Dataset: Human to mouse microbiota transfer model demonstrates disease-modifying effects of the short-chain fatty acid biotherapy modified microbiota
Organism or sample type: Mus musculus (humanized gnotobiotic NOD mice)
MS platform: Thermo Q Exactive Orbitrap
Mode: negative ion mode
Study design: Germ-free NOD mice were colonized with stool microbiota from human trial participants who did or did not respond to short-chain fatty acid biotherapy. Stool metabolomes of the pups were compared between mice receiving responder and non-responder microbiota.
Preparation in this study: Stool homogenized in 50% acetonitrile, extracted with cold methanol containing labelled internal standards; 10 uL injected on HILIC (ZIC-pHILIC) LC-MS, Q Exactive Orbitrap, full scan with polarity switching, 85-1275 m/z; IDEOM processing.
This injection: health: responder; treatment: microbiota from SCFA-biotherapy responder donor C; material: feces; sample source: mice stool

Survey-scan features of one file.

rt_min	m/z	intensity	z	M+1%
9.71	220.0363	4.7e5	-	-
9.71	201.0876	3.4e5	-	-
9.71	189.0331	2.7e5	-	-
9.71	207.0168	2.7e5	-	-
9.72	236.0231	3.4e5	-	-
9.72	368.1458	3.2e5	-	-
9.72	206.1032	3.0e5	-	-
9.72	179.0017	2.7e5	-	-
9.72	477.1285	2.7e5	-	-
9.74	176.9860	9.8e5	-	-
9.74	317.1028	5.6e5	-	-
9.74	523.2506	5.3e5	-	-
9.74	370.1439	4.0e5	-	-
9.74	162.0770	2.8e5	-	-
9.74	299.1500	2.6e5	-	-
9.75	179.0459	3.5e5	-	-
9.77	258.0513	2.3e6	1	14
9.77	375.1187	6.8e5	-	-
9.77	291.1091	6.7e5	-	-
9.77	147.0571	6.5e5	-	-
9.77	568.1373	6.5e5	-	-
9.77	262.0577	5.9e5	-	-
9.77	316.1033	4.2e5	-	-
9.77	186.9704	4.2e5	-	-
9.77	395.1447	2.8e5	-	-
9.77	288.0544	2.7e5	-	-
9.77	342.0769	2.7e5	-	-
9.77	156.0301	2.7e5	-	-
9.77	216.0591	2.6e5	-	-
9.78	251.1030	3.1e5	-	-
9.78	798.1567	2.9e5	-	-
9.80	220.0823	2.0e6	-	-
9.80	369.1113	5.3e5	-	-
9.80	271.0454	4.5e5	-	-
9.81	200.0562	1.5e6	-	-
9.81	324.0225	5.8e5	-	-
9.81	220.0630	3.9e5	-	-
9.83	193.0174	6.5e5	-	-
9.83	282.0288	5.5e5	-	-
9.84	143.0347	1.2e6	-	-
